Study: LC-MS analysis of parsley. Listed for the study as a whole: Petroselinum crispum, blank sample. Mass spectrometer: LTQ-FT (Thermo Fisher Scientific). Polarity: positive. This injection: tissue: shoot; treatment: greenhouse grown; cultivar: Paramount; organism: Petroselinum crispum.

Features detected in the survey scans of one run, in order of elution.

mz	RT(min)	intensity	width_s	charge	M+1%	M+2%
451.087	47.70	6.1e4	18	1	24	-
525.364	47.70	5.1e4	16	1	33	-
823.266	47.73	4.5e4	12	1	53	-
476.289	47.73	4.0e4	16	1	21	-
997.319	47.73	3.9e4	11	1	40	23
459.150	47.73	3.5e4	18	1	24	-
550.322	47.73	2.8e4	12	1	24	-
649.401	47.75	4.7e4	14	1	32	-
342.230	47.75	4.6e4	12	2	38	-
581.593	47.75	3.7e4	9	-	-	-
650.015	47.75	3.0e4	16	-	-	-
375.155	47.75	2.8e4	16	1	20	-
523.348	47.78	3.1e4	22	-	-	-
530.307	47.87	9.4e4	9	1	11	-
737.230	47.90	8.6e4	12	1	39	-
399.165	47.90	4.9e4	18	1	21	-
828.463	47.90	3.7e4	14	1	38	-
613.864	47.90	3.0e4	7	-	-	-
592.355	47.90	3.0e4	21	1	36	-
1084.268	47.90	3.0e4	18	1	36	-
636.381	47.92	8.6e4	16	1	38	-
677.282	47.92	3.7e4	12	1	34	26
569.297	47.92	3.5e4	16	1	26	-
464.249	47.95	7.2e4	13	1	18	-
592.373	47.95	5.0e4	16	1	34	-
183.086	47.95	3.7e4	29	-	-	-
567.341	47.95	3.4e4	12	-	-	-
490.192	47.98	6.4e4	25	-	-	-
1083.263	47.98	5.4e4	18	-	-	-
542.224	47.98	4.5e4	13	1	38	-
339.092	47.98	3.4e4	11	-	-	-
681.167	48.01	1.3e5	13	1	32	-
486.255	48.01	1.1e5	14	1	22	-
507.187	48.01	5.0e4	13	1	33	-
436.218	48.05	4.6e4	13	1	28	-
1123.316	48.05	3.2e4	12	1	42	-
1119.379	48.05	2.9e4	8	1	46	-
521.130	48.08	6.5e4	12	-	-	-
1301.224	48.12	8.1e4	15	1	68	22
581.559	48.15	7.3e4	13	-	-	-
526.174	48.15	6.8e4	13	-	-	-
649.975	48.15	5.9e4	16	-	-	-
130.234	48.15	5.6e4	7	-	-	-
480.422	48.15	5.2e4	11	-	-	-
183.086	48.15	4.0e4	19	-	-	-
552.483	48.15	3.8e4	12	-	-	-
441.989	48.15	3.2e4	8	-	-	-
1104.937	48.15	3.0e4	13	-	-	-
581.589	48.22	5.0e4	15	-	-	-
646.225	48.24	9.8e4	7	-	-	-
736.665	48.24	7.9e4	13	-	-	-
675.751	48.24	4.1e4	51	-	-	-
661.250	48.24	4.1e4	16	-	-	-
641.362	48.24	3.2e4	16	-	-	-
646.209	48.24	3.1e4	18	-	-	-
661.264	48.24	2.9e4	9	-	-	-
647.217	48.24	2.8e4	14	-	-	-
526.193	48.27	1.2e5	26	-	-	-
581.581	48.27	1.2e5	28	-	-	-
650.001	48.27	1.1e5	13	1	21	-
962.246	48.27	8.6e4	48	-	-	-
964.827	48.27	8.5e4	46	-	-	-
613.890	48.27	8.5e4	13	-	-	-
959.678	48.27	7.5e4	51	-	-	-
690.624	48.27	7.3e4	22	-	-	-
651.103	48.27	6.9e4	13	1	23	-
552.502	48.27	6.7e4	13	-	-	-
1120.612	48.27	6.6e4	37	-	-	-
561.196	48.27	6.4e4	87	-	-	-
967.423	48.27	6.3e4	48	-	-	-
442.004	48.27	5.9e4	13	-	-	-
1127.640	48.27	5.9e4	37	-	-	-
1104.971	48.27	5.8e4	14	-	-	-
1381.209	48.27	5.7e4	30	-	-	-
673.221	48.27	5.6e4	44	-	-	-
612.647	48.27	5.5e4	91	-	-	-
1124.115	48.27	5.5e4	57	-	-	-
1122.361	48.27	5.3e4	35	-	-	-
563.835	48.27	5.1e4	87	-	-	-
651.229	48.27	5.1e4	23	1	40	-
849.992	48.27	4.9e4	25	-	-	-
674.484	48.27	4.7e4	46	-	-	-
409.266	48.27	4.6e4	7	-	-	-
518.464	48.27	4.2e4	67	2	67	-
356.457	48.27	4.1e4	28	-	-	-
381.041	48.27	4.1e4	13	-	-	-
481.134	48.27	4.0e4	44	-	-	-
502.275	48.27	3.9e4	21	-	-	-
1125.875	48.27	3.8e4	55	-	-	-
656.176	48.27	3.7e4	13	-	-	-
519.212	48.27	3.6e4	30	-	-	-
334.852	48.27	3.3e4	23	-	-	-
920.820	48.27	3.3e4	25	-	-	-
1354.002	48.27	3.2e4	30	-	-	-
1348.922	48.27	3.2e4	69	-	-	-
425.005	48.27	3.1e4	28	-	-	-
789.282	48.27	3.0e4	32	-	-	-
315.718	48.27	2.9e4	15	-	-	-
671.963	48.27	2.8e4	38	-	-	-
517.966	48.27	2.8e4	30	-	-	-
641.429	48.30	8.7e4	11	-	-	-
483.073	48.30	4.1e4	36	-	-	-
519.114	48.30	4.0e4	28	-	-	-
652.187	48.30	4.0e4	17	-	-	-
325.833	48.30	3.7e4	16	-	-	-
517.345	48.30	3.6e4	40	-	-	-
657.155	48.30	3.4e4	11	-	-	-
650.153	48.30	3.3e4	25	-	-	-
1227.735	48.30	3.1e4	24	-	-	-
381.036	48.30	2.7e4	20	-	-	-
581.570	48.33	1.2e5	14	-	-	-
130.234	48.33	1.0e5	21	-	-	-
526.183	48.33	1.0e5	14	-	-	-
613.878	48.33	7.5e4	13	-	-	-
614.741	48.33	7.1e4	85	-	-	-
480.432	48.33	7.0e4	18	-	-	-
750.206	48.33	6.4e4	85	-	-	-
654.312	48.33	6.4e4	23	-	-	-
552.491	48.33	5.9e4	11	-	-	-
648.026	48.33	5.8e4	23	-	-	-
441.996	48.33	4.8e4	11	-	-	-
520.716	48.33	4.4e4	40	-	-	-
653.182	48.33	4.3e4	19	-	-	-
846.073	48.33	4.3e4	30	1	78	-
666.429	48.33	3.9e4	16	-	-	-
652.197	48.33	3.7e4	14	-	-	-
482.102	48.33	3.3e4	42	-	-	-
271.060	48.33	3.2e4	30	-	-	-
409.261	48.33	2.9e4	39	-	-	-
843.098	48.36	9.1e4	48	-	-	-
562.953	48.36	8.3e4	87	-	-	-
641.392	48.36	7.9e4	13	-	-	-
661.214	48.36	7.6e4	11	-	-	-
748.644	48.36	5.8e4	44	-	-	-
560.322	48.36	5.5e4	44	-	-	-
841.126	48.36	4.4e4	44	-	-	-
677.024	48.36	4.3e4	35	-	-	-
661.237	48.36	3.7e4	9	-	-	-
647.235	48.36	3.5e4	14	-	-	-
641.374	48.36	3.5e4	11	-	-	-
516.973	48.36	3.2e4	38	2	72	-
520.339	48.36	3.1e4	87	-	-	-
562.073	48.36	3.0e4	38	-	-	-
520.465	48.36	3.0e4	46	-	-	-
649.985	48.39	9.7e4	13	1	20	-
517.717	48.39	7.0e4	87	-	-	-
690.607	48.39	6.7e4	11	-	-	-
656.159	48.39	6.4e4	16	-	-	-
581.553	48.39	4.0e4	9	-	-	-
409.254	48.39	3.8e4	18	-	-	-
480.491	48.39	3.6e4	38	-	-	-
1343.882	48.39	3.5e4	55	-	-	-
502.265	48.39	3.2e4	9	-	-	-
560.758	48.39	3.1e4	30	-	-	-
481.779	48.39	3.0e4	35	-	-	-
615.794	48.39	3.0e4	46	-	-	-
845.079	48.39	3.0e4	32	-	-	-
652.202	48.39	2.8e4	17	-	-	-
526.205	48.43	6.2e4	21	-	-	-
613.903	48.43	5.1e4	20	-	-	-
480.452	48.43	4.1e4	18	-	-	-
442.014	48.43	3.1e4	21	-	-	-
613.893	48.48	6.4e4	18	-	-	-
480.439	48.48	5.7e4	12	-	-	-
608.334	48.50	7.6e4	16	1	32	-
526.200	48.50	7.4e4	26	-	-	-
480.444	48.50	5.4e4	20	-	-	-
523.349	48.50	5.1e4	18	-	-	-
747.089	48.50	4.8e4	89	-	-	-
552.511	48.50	4.5e4	18	-	-	-
690.635	48.50	4.4e4	20	-	-	-
1104.987	48.50	4.0e4	20	-	-	-
518.838	48.50	3.5e4	87	-	-	-
520.316	48.50	3.4e4	12	-	-	-
442.009	48.50	3.1e4	28	-	-	-
650.011	48.53	7.0e4	26	-	-	-
581.602	48.53	5.5e4	9	-	-	-
526.210	48.53	5.1e4	10	-	-	-
650.022	48.53	3.2e4	16	-	-	-
611.369	48.53	3.2e4	14	-	-	-
636.401	48.56	7.2e4	14	1	34	-
462.234	48.56	6.4e4	14	-	-	-
680.409	48.56	5.2e4	18	1	39	-
613.324	48.56	3.7e4	12	-	-	-
636.382	48.56	3.4e4	14	-	-	-
629.298	48.59	5.5e4	14	1	25	-
416.286	48.59	3.5e4	11	-	-	-
652.393	48.59	2.8e4	16	-	-	-
183.086	48.62	4.7e4	39	-	-	-
787.362	48.66	3.7e4	15	1	38	-
526.174	48.69	5.7e4	18	-	-	-
649.977	48.69	5.5e4	12	-	-	-
480.421	48.69	4.4e4	15	-	-	-
613.868	48.69	4.0e4	10	-	-	-
642.219	48.69	3.6e4	14	-	-	-
552.482	48.69	3.1e4	18	-	-	-
441.991	48.69	2.8e4	16	-	-	-
183.086	48.72	5.2e4	41	-	-	-
599.233	48.75	7.9e4	25	-	-	-
535.109	48.75	5.9e4	12	-	-	-
